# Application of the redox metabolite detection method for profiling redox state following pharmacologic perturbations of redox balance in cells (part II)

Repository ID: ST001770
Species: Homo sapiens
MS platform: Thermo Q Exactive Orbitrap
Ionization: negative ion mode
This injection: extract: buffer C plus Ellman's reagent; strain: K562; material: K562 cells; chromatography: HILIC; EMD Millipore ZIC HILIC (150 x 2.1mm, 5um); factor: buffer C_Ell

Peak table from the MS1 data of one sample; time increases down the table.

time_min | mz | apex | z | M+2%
5.69 | 261.079 | 7.3e4 | - | -
5.71 | 584.978 | 3.6e5 | - | -
5.73 | 221.013 | 8.7e5 | - | -
5.73 | 89.047 | 5.6e5 | - | -
5.73 | 339.201 | 3.2e5 | - | -
5.73 | 456.940 | 2.8e5 | - | -
5.73 | 115.021 | 2.0e5 | - | -
5.73 | 288.041 | 1.7e5 | - | -
5.73 | 178.992 | 1.6e5 | - | -
5.73 | 320.100 | 9.9e4 | - | -
5.73 | 432.921 | 9.1e4 | - | -
5.73 | 223.029 | 8.1e4 | - | -
5.73 | 598.977 | 8.0e4 | - | -
5.73 | 298.990 | 7.4e4 | - | -
5.73 | 227.005 | 7.2e4 | - | -
5.73 | 309.102 | 6.9e4 | - | -
5.73 | 371.067 | 6.3e4 | - | -
5.76 | 421.227 | 5.2e5 | - | -
5.76 | 99.009 | 2.2e5 | - | -
5.76 | 294.994 | 1.7e5 | - | -
5.76 | 185.112 | 1.5e5 | - | -
5.76 | 122.968 | 1.5e5 | - | -
5.76 | 170.997 | 1.2e5 | - | -
5.76 | 395.015 | 9.1e4 | - | -
5.76 | 426.968 | 8.7e4 | - | -
5.76 | 288.986 | 7.9e4 | - | -
5.76 | 232.974 | 7.2e4 | - | -
5.76 | 270.976 | 7.0e4 | - | -
5.76 | 293.997 | 6.9e4 | - | -
5.76 | 238.109 | 6.7e4 | - | -
5.76 | 294.135 | 6.3e4 | - | -
5.76 | 288.054 | 6.1e4 | - | -
5.76 | 228.205 | 6.1e4 | - | -
5.80 | 137.105 | 1.1e6 | - | -
5.80 | 247.063 | 4.8e5 | - | -
5.80 | 146.046 | 4.1e5 | - | -
5.80 | 131.084 | 3.1e5 | - | -
5.80 | 169.098 | 2.4e5 | - | -
5.80 | 125.047 | 2.3e5 | - | -
5.80 | 217.036 | 2.2e5 | - | -
5.80 | 187.049 | 2.1e5 | - | -
5.80 | 334.096 | 1.8e5 | - | -
5.80 | 428.933 | 1.3e5 | - | -
5.80 | 269.249 | 1.2e5 | - | -
5.80 | 264.161 | 1.1e5 | - | -
5.80 | 249.150 | 9.0e4 | - | -
5.80 | 379.098 | 8.8e4 | - | -
5.80 | 219.078 | 8.6e4 | - | -
5.80 | 288.930 | 8.4e4 | - | -
5.80 | 379.016 | 8.1e4 | - | -
5.80 | 221.155 | 7.8e4 | - | -
5.80 | 327.181 | 7.4e4 | - | -
5.80 | 351.979 | 6.9e4 | - | -
5.80 | 253.145 | 6.8e4 | - | -
5.80 | 245.112 | 6.1e4 | - | -
5.82 | 502.054 | 7.5e4 | - | -
5.84 | 89.047 | 6.2e5 | - | -
5.84 | 289.038 | 4.6e5 | 1 | -
5.84 | 89.029 | 4.5e5 | - | -
5.84 | 171.103 | 3.2e5 | - | -
5.84 | 91.031 | 1.6e5 | - | -
5.84 | 480.073 | 1.4e5 | 1 | -
5.84 | 213.982 | 1.4e5 | - | -
5.84 | 134.047 | 1.4e5 | - | -
5.84 | 205.160 | 1.4e5 | - | -
5.84 | 349.059 | 1.2e5 | - | -
5.84 | 422.231 | 1.2e5 | - | -
5.84 | 250.145 | 1.0e5 | - | -
5.84 | 289.102 | 9.9e4 | - | -
5.84 | 246.067 | 9.9e4 | - | -
5.84 | 115.004 | 8.5e4 | - | -
5.84 | 265.148 | 8.1e4 | - | -
5.84 | 336.328 | 7.8e4 | - | -
5.84 | 105.046 | 7.6e4 | - | -
5.84 | 223.040 | 7.3e4 | - | -
5.84 | 261.062 | 5.9e4 | - | -
5.87 | 237.125 | 8.4e5 | - | -
5.87 | 116.072 | 4.6e5 | - | -
5.87 | 89.004 | 3.6e5 | - | -
5.87 | 142.999 | 3.1e5 | - | -
5.87 | 189.046 | 1.5e5 | - | -
5.87 | 105.019 | 9.6e4 | - | -
5.87 | 138.002 | 8.3e4 | - | -
5.87 | 813.926 | 6.9e4 | - | -
5.87 | 226.084 | 6.8e4 | - | -
5.87 | 304.104 | 6.1e4 | - | -
5.87 | 225.089 | 5.8e4 | - | -
5.91 | 165.077 | 7.4e5 | - | -
5.91 | 263.095 | 4.8e5 | 1 | -
5.91 | 178.072 | 2.6e5 | - | -
5.91 | 228.994 | 1.7e5 | - | -
5.91 | 262.098 | 1.4e5 | - | -
5.91 | 295.886 | 1.1e5 | - | -
5.91 | 365.091 | 1.1e5 | - | -
5.91 | 288.918 | 9.4e4 | - | -
5.91 | 166.023 | 9.3e4 | - | -
5.91 | 534.026 | 8.9e4 | - | -
5.91 | 106.996 | 8.0e4 | - | -
5.91 | 235.040 | 8.0e4 | - | -
5.91 | 223.029 | 7.9e4 | - | -
5.91 | 102.056 | 7.1e4 | - | -
5.91 | 242.176 | 7.0e4 | - | -
5.91 | 221.155 | 7.0e4 | - | -
5.91 | 275.058 | 6.3e4 | - | -
5.91 | 177.092 | 5.9e4 | - | -
5.94 | 99.009 | 4.9e5 | - | -
5.94 | 130.092 | 1.4e5 | - | -
5.94 | 103.999 | 1.0e5 | - | -
5.94 | 163.062 | 6.1e4 | - | -
5.98 | 143.108 | 7.5e5 | 1 | -
5.98 | 226.997 | 4.6e5 | - | -
5.98 | 112.052 | 1.4e5 | - | -
5.98 | 90.971 | 1.1e5 | - | -
5.98 | 174.077 | 1.0e5 | - | -
5.98 | 151.040 | 8.7e4 | - | -
5.98 | 834.905 | 8.5e4 | - | -
5.98 | 820.576 | 8.2e4 | - | -
5.98 | 287.008 | 7.6e4 | - | -
5.98 | 110.025 | 6.4e4 | - | -
6.00 | 265.057 | 7.0e4 | - | -
6.02 | 129.092 | 1.8e5 | - | -
6.02 | 429.153 | 1.7e5 | 1 | -
6.02 | 340.071 | 1.7e5 | 1 | -
6.02 | 239.140 | 1.2e5 | - | -
6.02 | 628.038 | 9.9e4 | 1 | -
6.02 | 167.058 | 7.1e4 | - | -
6.02 | 122.025 | 6.5e4 | - | -
6.05 | 112.988 | 4.4e5 | - | -
6.05 | 225.065 | 3.2e5 | - | -
6.05 | 115.040 | 1.5e5 | - | -
6.05 | 322.060 | 1.2e5 | - | -
6.05 | 194.991 | 8.7e4 | - | -
6.05 | 185.155 | 8.3e4 | - | -
6.05 | 88.004 | 7.2e4 | - | -
6.05 | 415.010 | 6.9e4 | - | -
6.05 | 424.580 | 6.2e4 | - | -
6.05 | 187.098 | 6.2e4 | - | -
6.09 | 83.014 | 1.9e5 | - | -
6.09 | 643.022 | 1.2e5 | 1 | -
6.09 | 304.057 | 8.1e4 | - | -
6.09 | 349.059 | 7.2e4 | - | -
6.09 | 100.040 | 6.9e4 | - | -
6.09 | 856.890 | 6.5e4 | - | -
6.12 | 347.026 | 5.8e5 | 1 | 4
6.12 | 354.108 | 2.5e5 | 1 | -
6.12 | 567.973 | 1.7e5 | 1 | -
6.12 | 163.025 | 1.6e5 | - | -
6.12 | 355.053 | 9.4e4 | - | -
6.12 | 401.058 | 8.3e4 | - | -
6.12 | 399.082 | 7.2e4 | - | -
6.12 | 234.034 | 6.6e4 | - | -
6.12 | 320.082 | 6.2e4 | - | -
6.16 | 111.009 | 8.1e5 | 1 | -
6.16 | 214.120 | 4.6e5 | - | -
6.16 | 154.058 | 3.1e5 | - | -
6.16 | 102.020 | 1.6e5 | - | -
6.16 | 280.044 | 1.3e5 | - | -
6.16 | 116.051 | 1.2e5 | - | -
6.16 | 158.127 | 7.6e4 | - | -
6.16 | 342.045 | 7.3e4 | - | -
6.16 | 152.035 | 6.7e4 | - | -
6.16 | 148.034 | 6.3e4 | - | -
6.18 | 324.034 | 2.1e5 | 1 | -
6.18 | 608.976 | 1.2e5 | - | -
6.20 | 233.031 | 7.0e5 | - | -
6.20 | 505.133 | 1.0e5 | - | -
6.20 | 250.033 | 1.0e5 | - | -
6.20 | 157.087 | 7.7e4 | - | -
6.20 | 137.036 | 6.2e4 | - | -
6.23 | 128.029 | 1.2e5 | - | -
6.23 | 475.059 | 6.4e4 | - | -
6.23 | 319.599 | 5.9e4 | 2 | -
6.25 | 501.925 | 1.1e5 | - | -
6.27 | 685.205 | 7.1e5 | 1 | 13
6.27 | 342.097 | 6.6e5 | 2 | -
6.27 | 146.966 | 5.0e5 | - | -
6.27 | 253.032 | 2.3e5 | - | -
6.27 | 129.032 | 1.5e5 | - | -
6.27 | 183.987 | 1.5e5 | - | -
6.27 | 301.042 | 1.3e5 | - | -
6.27 | 190.010 | 1.2e5 | - | -
6.27 | 272.026 | 1.1e5 | - | -
6.27 | 352.214 | 9.0e4 | - | -
6.27 | 343.095 | 8.7e4 | - | -
6.27 | 143.072 | 8.4e4 | - | -
6.27 | 213.997 | 7.7e4 | - | -
6.27 | 154.015 | 6.6e4 | - | -
6.30 | 135.971 | 3.6e5 | - | -
6.30 | 177.041 | 1.7e5 | - | -
6.30 | 396.088 | 9.9e4 | - | -
6.30 | 141.017 | 8.2e4 | - | -
6.30 | 201.997 | 6.2e4 | - | -
6.32 | 333.092 | 6.1e5 | 1 | 4
6.32 | 234.995 | 9.2e4 | - | -
6.32 | 289.102 | 8.2e4 | 1 | -
6.34 | 213.013 | 9.7e5 | 1 | -
6.34 | 364.038 | 1.6e5 | - | -
6.34 | 270.102 | 1.5e5 | - | -
6.34 | 273.076 | 9.2e4 | - | -
6.34 | 245.112 | 6.5e4 | - | -
